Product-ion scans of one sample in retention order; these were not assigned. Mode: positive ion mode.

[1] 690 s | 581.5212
171.0675 / 50, 193.1173 / 100, 226.9465 / 76, 492.5482 / 55, 536.5646 / 62
536.5779 / 66, 537.5790 / 56, 578.6071 / 57, 579.4916 / 91, 579.6389 / 76

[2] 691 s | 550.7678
213.1240 / 66, 256.2651 / 43, 263.1656 / 43, 300.8867 / 40, 454.1481 / 43
481.2544 / 45, 492.2998 / 40, 497.2798 / 100, 498.2859 / 47, 519.4125 / 38

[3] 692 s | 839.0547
158.9626 / 27, 226.9511 / 100, 362.9243 / 67, 430.9136 / 31, 441.2985 / 16
498.9009 / 42, 566.8904 / 58, 567.8971 / 23, 634.8809 / 50, 702.8646 / 62

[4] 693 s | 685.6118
221.0832 / 42, 226.9519 / 100, 274.0343 / 41, 313.1799 / 41, 489.2766 / 43
587.4073 / 61, 605.4092 / 57, 606.4205 / 45, 621.5651 / 41, 683.4340 / 80

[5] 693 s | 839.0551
158.9644 / 29, 226.9502 / 100, 362.9205 / 11, 430.9126 / 19, 498.9105 / 15
566.8856 / 33, 567.8944 / 13, 702.8585 / 22, 703.8547 / 8, 837.5504 / 20

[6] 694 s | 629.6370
226.9509 / 95, 226.9798 / 62, 354.9006 / 60, 356.2926 / 56, 430.9163 / 100
451.5108 / 58, 517.7865 / 57, 625.6296 / 85, 627.4012 / 69, 627.4347 / 76

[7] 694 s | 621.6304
125.0941 / 40, 184.9033 / 44, 211.0565 / 56, 226.9484 / 53, 297.3392 / 44
298.0739 / 43, 340.3607 / 100, 420.2110 / 46, 547.3964 / 84, 603.4623 / 51

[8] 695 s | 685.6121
125.0250 / 31, 206.9153 / 32, 221.0888 / 37, 243.1672 / 31, 269.1089 / 31
275.0857 / 35, 337.8558 / 42, 450.5003 / 31, 621.4750 / 74, 683.4335 / 100

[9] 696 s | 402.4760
119.0795 / 18, 132.0808 / 19, 133.0879 / 18, 150.0903 / 100, 200.8670 / 17
256.8392 / 18, 266.9627 / 17, 286.7882 / 19, 298.8991 / 22, 340.3663 / 17

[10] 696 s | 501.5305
158.9635 / 16, 226.9500 / 92, 293.2059 / 53, 320.8632 / 15, 388.8693 / 14
401.3134 / 100, 402.3172 / 30, 473.3957 / 27, 474.4044 / 21, 499.3658 / 25

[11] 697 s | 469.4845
240.2783 / 34, 298.9679 / 36, 331.1350 / 34, 336.0119 / 34, 430.3709 / 33
464.4298 / 43, 466.3192 / 33, 466.5369 / 100, 467.1911 / 36, 467.5377 / 50

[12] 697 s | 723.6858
138.0283 / 9, 158.9697 / 10, 226.9507 / 8, 339.1495 / 9, 452.1962 / 9
554.8710 / 10, 685.4340 / 100, 686.4388 / 33, 720.5140 / 16, 721.4647 / 19

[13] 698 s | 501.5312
158.9617 / 9, 226.9496 / 78, 293.2066 / 20, 294.2072 / 7, 362.9252 / 12
401.3144 / 100, 402.3174 / 27, 473.3957 / 26, 474.3984 / 9, 499.3548 / 10

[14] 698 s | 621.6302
153.0471 / 77, 211.0574 / 97, 311.2881 / 67, 340.3533 / 94, 407.2745 / 100
435.3106 / 60, 497.2874 / 56, 519.3683 / 58, 619.3397 / 65, 619.5231 / 67

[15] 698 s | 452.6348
64.9704 / 100, 101.0761 / 72, 128.9509 / 80, 148.9348 / 72, 181.9950 / 82
200.2353 / 79, 256.2649 / 98, 320.2613 / 87, 413.2764 / 87, 450.1832 / 80

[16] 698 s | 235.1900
95.9068 / 73, 137.0968 / 98, 193.1393 / 90, 210.9011 / 100

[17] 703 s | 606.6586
149.1295 / 46, 164.9179 / 47, 200.9516 / 71, 226.9496 / 62, 282.3141 / 80
441.2260 / 45, 497.2824 / 49, 552.7263 / 50, 603.4122 / 100, 603.5759 / 51

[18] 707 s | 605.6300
284.2986 / 20, 284.8060 / 17, 347.2124 / 18, 357.2726 / 17, 430.9169 / 27
439.8783 / 17, 469.9289 / 23, 587.4810 / 17, 603.4062 / 24, 603.4587 / 100

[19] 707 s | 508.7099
91.0516 / 56, 158.9616 / 69, 183.1133 / 64, 223.1643 / 66, 226.9493 / 100
255.2719 / 57, 256.3014 / 71, 304.8998 / 69, 371.1673 / 81, 506.5424 / 74

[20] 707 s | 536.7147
265.9613 / 47, 284.2906 / 100, 284.3300 / 62, 285.2927 / 62, 340.3564 / 43
381.8102 / 40, 392.4390 / 39, 470.3301 / 45, 520.5870 / 46, 534.5544 / 47

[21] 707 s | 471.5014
125.1294 / 57, 129.9878 / 52, 181.1611 / 52, 184.8947 / 54, 200.9482 / 70
216.9190 / 51, 226.9463 / 56, 291.1881 / 100, 293.1974 / 51, 468.7990 / 54

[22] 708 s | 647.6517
226.9506 / 26, 394.2672 / 21, 478.3604 / 22, 518.3930 / 19, 559.3941 / 100
560.3972 / 41, 629.4736 / 54, 630.4781 / 40, 631.4860 / 24, 645.4681 / 18

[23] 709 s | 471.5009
131.9895 / 34, 200.9544 / 67, 226.9536 / 100, 232.1101 / 31, 233.8534 / 31
265.9642 / 59, 468.4552 / 36, 468.5135 / 40, 469.3228 / 51, 469.5430 / 49

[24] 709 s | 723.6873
285.2597 / 27, 430.9025 / 29, 469.2734 / 80, 470.2760 / 46, 495.2958 / 81
592.8082 / 31, 682.3975 / 36, 685.4330 / 100, 686.4379 / 75, 721.4689 / 43

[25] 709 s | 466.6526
158.9630 / 28, 228.9652 / 26, 265.9648 / 39, 269.2066 / 27, 317.2382 / 25
383.0244 / 31, 402.1278 / 26, 463.7791 / 29, 464.4217 / 32, 464.5212 / 100

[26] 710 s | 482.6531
254.2825 / 32, 255.2824 / 15, 258.2749 / 13, 282.3089 / 11, 462.5096 / 11
463.4943 / 12, 464.5184 / 16, 465.5244 / 13, 480.5158 / 69, 480.5441 / 100

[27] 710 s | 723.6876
226.9514 / 14, 311.1718 / 12, 311.2561 / 12, 430.9094 / 12, 469.2741 / 27
495.2911 / 55, 496.2950 / 13, 685.4322 / 100, 686.4348 / 39, 721.4607 / 22

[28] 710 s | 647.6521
226.9492 / 41, 281.1325 / 44, 407.2773 / 69, 517.3904 / 77, 518.4109 / 49
519.3921 / 33, 559.3900 / 100, 560.3937 / 49, 629.4742 / 72, 630.4783 / 45

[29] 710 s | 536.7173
270.3407 / 25, 284.2935 / 30, 284.3257 / 100, 311.2557 / 35, 334.2517 / 36
369.9753 / 24, 533.3336 / 25, 533.5373 / 29, 534.4641 / 28, 534.5552 / 34

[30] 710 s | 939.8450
226.9510 / 100, 280.0912 / 23, 294.9359 / 24, 522.5888 / 27, 634.8757 / 33
659.3583 / 39, 702.8643 / 22, 733.2135 / 22, 936.6303 / 33, 937.5217 / 25

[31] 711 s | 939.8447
158.9618 / 45, 200.9483 / 32, 226.9488 / 100, 312.3117 / 40, 362.9304 / 40
566.8948 / 41, 659.3594 / 72, 683.3627 / 49, 685.3873 / 35, 702.8634 / 37

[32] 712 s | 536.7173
133.0662 / 41, 256.2684 / 35, 265.9540 / 39, 283.2972 / 37, 284.2914 / 100
285.2951 / 57, 349.2401 / 35, 399.3645 / 77, 469.3386 / 35, 521.5821 / 36

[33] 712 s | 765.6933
158.9638 / 37, 226.9523 / 57, 255.0783 / 13, 362.9244 / 22, 430.9096 / 18
498.9076 / 24, 566.2903 / 13, 567.2969 / 100, 568.3009 / 76, 763.5282 / 13

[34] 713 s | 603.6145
90.9815 / 35, 128.9623 / 49, 129.9857 / 32, 226.9480 / 100, 278.1468 / 40
291.1937 / 38, 401.9328 / 47, 523.5884 / 38, 563.4001 / 35, 600.4769 / 35

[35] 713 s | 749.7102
226.9518 / 24, 488.4284 / 21, 495.2923 / 68, 709.3809 / 76, 710.3854 / 42
711.3828 / 54, 712.3943 / 24, 746.4160 / 23, 746.8390 / 100, 747.8482 / 81

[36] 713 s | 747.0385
127.0376 / 23, 226.9483 / 26, 312.2490 / 31, 495.2938 / 66, 496.2911 / 31
709.3761 / 100, 709.4662 / 23, 710.3765 / 33, 744.8237 / 53, 745.4205 / 37

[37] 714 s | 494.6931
158.1375 / 7, 158.9627 / 18, 226.9512 / 100, 270.3142 / 7, 286.3127 / 6
362.9243 / 20, 454.3600 / 7, 489.8191 / 7, 492.3015 / 8, 492.5418 / 26

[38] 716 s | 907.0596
226.9512 / 100, 294.9387 / 19, 362.9268 / 35, 430.9117 / 26, 566.8854 / 17
634.8729 / 19, 702.8618 / 31, 770.8508 / 41, 825.5440 / 14, 904.5546 / 22

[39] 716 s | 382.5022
161.1292 / 73, 226.9467 / 59, 282.3106 / 93, 313.1691 / 49, 314.1805 / 52
315.1122 / 58, 326.3367 / 76, 336.0042 / 52, 342.2197 / 62, 343.1404 / 100

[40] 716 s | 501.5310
158.9633 / 24, 184.8881 / 9, 226.9504 / 100, 227.9550 / 11, 271.1693 / 8
362.9215 / 35, 401.3158 / 21, 434.3795 / 15, 474.4011 / 11, 499.4104 / 14

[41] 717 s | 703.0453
123.1171 / 13, 158.9641 / 31, 226.9507 / 100, 363.9264 / 16, 430.9146 / 59
498.8973 / 14, 566.8947 / 24, 699.4960 / 16, 699.7549 / 13, 701.4012 / 13

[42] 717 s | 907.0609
158.9634 / 17, 226.9522 / 100, 362.9239 / 21, 516.2513 / 17, 519.2234 / 18
634.8786 / 19, 770.8478 / 26, 838.8497 / 18, 903.5629 / 20, 904.5630 / 31

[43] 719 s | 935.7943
226.9494 / 100, 362.9256 / 32, 477.2572 / 28, 503.2454 / 66, 504.2458 / 49
534.2555 / 47, 535.2664 / 43, 551.2332 / 27, 579.2565 / 83, 580.2618 / 30

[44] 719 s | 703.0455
158.9636 / 40, 226.9509 / 100, 294.9363 / 29, 362.9271 / 22, 430.9163 / 99
631.4943 / 13, 634.8878 / 15, 698.9907 / 16, 699.4700 / 18, 701.3942 / 14

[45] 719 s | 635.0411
158.9617 / 49, 226.9508 / 100, 362.9218 / 76, 430.9150 / 69, 498.9086 / 31
631.4930 / 61, 632.5191 / 63, 633.1119 / 18, 633.4210 / 19, 633.5194 / 43

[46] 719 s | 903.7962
226.9522 / 100, 294.9415 / 21, 362.9264 / 22, 515.2460 / 23, 575.2625 / 39
634.8699 / 27, 661.3029 / 46, 662.2991 / 32, 770.8497 / 19, 837.4743 / 21

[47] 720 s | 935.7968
226.9516 / 100, 362.9285 / 44, 503.2339 / 36, 504.2513 / 59, 509.2915 / 45
534.2617 / 57, 579.2634 / 48, 607.2545 / 55, 620.2643 / 39, 667.2873 / 45

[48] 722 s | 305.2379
174.1676 / 89, 182.1183 / 48, 234.9071 / 100, 235.1298 / 53, 236.9043 / 39
247.1294 / 52, 277.3404 / 45, 303.1161 / 52, 303.1488 / 94, 303.1857 / 98

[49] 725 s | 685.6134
185.1360 / 28, 226.9497 / 51, 325.0655 / 26, 362.9305 / 38, 414.2647 / 31
430.9149 / 82, 434.2968 / 33, 522.6002 / 46, 683.4330 / 100, 683.7092 / 52

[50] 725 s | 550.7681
158.9620 / 17, 207.1016 / 47, 254.2828 / 23, 256.2659 / 19, 268.9558 / 19
284.2898 / 17, 291.2225 / 18, 508.5441 / 100, 509.5383 / 31, 548.3629 / 21

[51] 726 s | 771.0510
158.9633 / 25, 226.9503 / 100, 362.9242 / 42, 430.9141 / 41, 498.9034 / 27
566.8900 / 28, 634.8798 / 12, 688.5984 / 16, 702.8633 / 28, 703.8701 / 13

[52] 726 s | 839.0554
158.9610 / 13, 226.9503 / 100, 294.9372 / 15, 362.9216 / 13, 430.9155 / 18
566.8907 / 33, 582.2539 / 14, 634.8810 / 29, 702.8739 / 39, 837.4719 / 40

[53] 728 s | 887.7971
226.9513 / 71, 362.9296 / 65, 431.9307 / 40, 517.2529 / 39, 549.2465 / 96
609.2679 / 91, 610.2670 / 100, 702.8577 / 58, 770.8616 / 50, 884.7040 / 38

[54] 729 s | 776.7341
226.9492 / 46, 294.9361 / 34, 460.3958 / 25, 497.3087 / 100, 498.3174 / 54
687.5870 / 29, 773.6010 / 25, 773.8715 / 25, 774.6506 / 24, 774.8749 / 38

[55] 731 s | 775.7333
185.0399 / 17, 226.9507 / 42, 497.3063 / 100, 498.3138 / 44, 499.3110 / 16
519.2899 / 61, 520.2975 / 22, 522.5928 / 31, 773.4802 / 22, 773.6129 / 16

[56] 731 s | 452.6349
47.0268 / 58, 112.1102 / 54, 180.9872 / 48, 216.9222 / 63, 257.2662 / 49
299.0980 / 47, 350.8483 / 59, 371.1515 / 100, 426.1207 / 48, 450.2426 / 63

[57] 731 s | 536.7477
166.0893 / 79, 256.2714 / 62, 267.9677 / 63, 271.8938 / 82, 284.2937 / 73
471.7946 / 92, 498.4465 / 64, 533.4447 / 68, 533.8396 / 67, 534.5762 / 100

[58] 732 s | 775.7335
226.9499 / 23, 313.2696 / 24, 497.3064 / 100, 498.3085 / 27, 519.2883 / 47
520.2889 / 27, 522.5894 / 21, 772.8636 / 19, 773.4758 / 23, 773.8531 / 19

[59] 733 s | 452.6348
125.1292 / 98, 158.9663 / 100, 226.2637 / 81, 228.2714 / 90, 296.3300 / 94
370.8284 / 100, 386.2378 / 98, 430.8848 / 85, 433.3417 / 90, 450.2792 / 83

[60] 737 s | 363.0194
103.9804 / 3, 157.0319 / 4, 159.0016 / 66, 227.0054 / 100, 296.9791 / 5
305.2422 / 4, 361.2056 / 6, 361.2256 / 6, 361.2827 / 4, 361.3244 / 5

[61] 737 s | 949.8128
431.0126 / 22, 503.3606 / 22, 504.3720 / 56, 534.3933 / 44, 535.3955 / 25
593.4217 / 40, 594.4291 / 33, 681.4616 / 25, 874.7817 / 20, 949.7986 / 100

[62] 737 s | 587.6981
159.0031 / 73, 277.2424 / 100, 283.0452 / 73, 352.9817 / 82, 449.0186 / 75
488.4536 / 77, 518.4601 / 77, 585.0393 / 75, 585.3667 / 80, 585.5453 / 85

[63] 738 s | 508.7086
130.1266 / 35, 226.2641 / 45, 226.9541 / 54, 256.2632 / 100, 256.2989 / 70
257.3005 / 39, 260.7830 / 39, 284.2918 / 47, 441.1536 / 42, 494.5023 / 46

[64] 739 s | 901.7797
226.9492 / 100, 430.9099 / 34, 591.2606 / 42, 634.8710 / 35, 702.8677 / 41
823.5116 / 30, 838.8409 / 35, 851.5128 / 59, 883.5359 / 47, 884.5442 / 54

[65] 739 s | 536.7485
148.9522 / 36, 156.0953 / 32, 161.0941 / 32, 226.9560 / 45, 284.2979 / 35
401.2676 / 34, 494.5250 / 38, 518.4980 / 33, 534.4893 / 49, 534.5602 / 100

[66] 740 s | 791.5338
227.0037 / 17, 681.5576 / 17, 683.5615 / 18, 717.5530 / 20, 718.5536 / 35
719.5488 / 27, 753.5374 / 18, 755.5331 / 25, 757.5303 / 19, 789.5212 / 100

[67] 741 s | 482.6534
116.1081 / 41, 195.1903 / 31, 241.2982 / 33, 288.2822 / 32, 371.3462 / 36
441.5140 / 34, 464.7380 / 77, 465.7512 / 32, 480.7411 / 88, 480.7767 / 100

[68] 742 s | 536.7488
146.1799 / 48, 212.1576 / 68, 263.2403 / 43, 265.0678 / 50, 266.0831 / 68
307.2858 / 41, 434.7455 / 44, 454.0056 / 81, 494.7693 / 100, 533.5930 / 42

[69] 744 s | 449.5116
179.0228 / 37, 227.0067 / 100, 243.9992 / 44, 244.9811 / 38, 259.0864 / 85
310.9939 / 34, 342.9154 / 41, 380.2396 / 40, 431.0176 / 55, 447.3680 / 38

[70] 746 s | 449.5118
174.9384 / 54, 222.8469 / 32, 226.9525 / 100, 242.9263 / 77, 243.9376 / 31
343.1616 / 30, 352.8132 / 37, 352.8530 / 33, 375.0529 / 30, 447.3770 / 39

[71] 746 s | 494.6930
158.9640 / 15, 226.9516 / 100, 242.2831 / 15, 243.2915 / 11, 270.3183 / 13
294.9344 / 8, 362.9285 / 25, 363.7905 / 11, 491.5435 / 8, 492.5515 / 10

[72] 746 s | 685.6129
116.1104 / 44, 158.9645 / 68, 226.9531 / 100, 395.2079 / 43, 442.9855 / 44
451.3416 / 42, 466.5287 / 60, 522.6240 / 50, 619.5176 / 58, 683.6389 / 44

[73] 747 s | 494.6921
158.9619 / 24, 220.9294 / 10, 226.9515 / 100, 242.2810 / 10, 244.2672 / 10
270.3205 / 19, 358.8550 / 12, 362.9299 / 19, 426.2488 / 12, 492.1637 / 9

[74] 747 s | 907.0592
158.9621 / 20, 226.9484 / 100, 245.0982 / 11, 362.9237 / 26, 498.9074 / 12
566.8915 / 11, 567.8967 / 12, 634.8768 / 16, 770.8480 / 12, 903.5668 / 15

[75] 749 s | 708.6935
439.2033 / 35, 495.2649 / 75, 496.2632 / 23, 551.3272 / 45, 552.3289 / 16
607.3897 / 20, 663.4517 / 100, 664.4548 / 43, 665.4653 / 17, 706.4763 / 10

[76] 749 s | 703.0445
158.9628 / 61, 226.9515 / 87, 362.9242 / 36, 430.9144 / 100, 495.2626 / 32
498.9009 / 22, 634.8781 / 14, 663.4543 / 30, 699.4846 / 15, 701.4114 / 46

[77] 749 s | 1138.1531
158.9633 / 3, 226.9500 / 6, 362.9305 / 4, 430.9219 / 3, 475.4102 / 20
476.4167 / 5, 477.4095 / 3, 685.4355 / 100, 686.4382 / 52, 687.4437 / 12

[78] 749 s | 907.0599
226.9512 / 100, 362.9286 / 31, 430.9061 / 24, 498.8998 / 20, 566.8942 / 26
634.8801 / 36, 685.4346 / 19, 702.8647 / 17, 770.8494 / 28, 837.4808 / 24

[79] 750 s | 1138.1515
226.9482 / 9, 362.9250 / 10, 430.9145 / 5, 475.4131 / 29, 476.4174 / 9
685.4355 / 100, 686.4390 / 59, 687.4366 / 8, 688.4405 / 6, 703.4642 / 4

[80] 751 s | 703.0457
158.9633 / 64, 226.9517 / 84, 294.9370 / 23, 362.9249 / 59, 430.9128 / 100
495.2664 / 32, 498.9015 / 44, 551.3217 / 45, 663.4540 / 50, 701.4065 / 62

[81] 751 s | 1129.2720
420.8911 / 4, 462.8570 / 2, 466.5341 / 100, 467.5365 / 48, 468.5406 / 4
685.4318 / 3, 686.4362 / 4, 984.8151 / 2

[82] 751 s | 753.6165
226.9525 / 10, 430.9009 / 10, 685.4352 / 100, 686.4363 / 34, 687.4410 / 13
709.3792 / 10, 710.3711 / 10, 711.3775 / 16, 712.3807 / 9, 751.5256 / 11

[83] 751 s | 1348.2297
158.9645 / 5, 226.9512 / 6, 430.9209 / 3, 634.8733 / 4, 685.4376 / 100
686.4379 / 48, 686.5237 / 4, 687.4414 / 15, 688.4390 / 5, 703.4569 / 4

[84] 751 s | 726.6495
685.4357 / 100, 686.4388 / 50, 687.4420 / 13

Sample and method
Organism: Cyanobacteria
Mass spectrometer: maXis
Preparation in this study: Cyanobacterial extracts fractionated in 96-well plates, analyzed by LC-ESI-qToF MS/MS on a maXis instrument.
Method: LC-ESI-qToF MS/MS, maXis
Dataset: Cyanobacteria
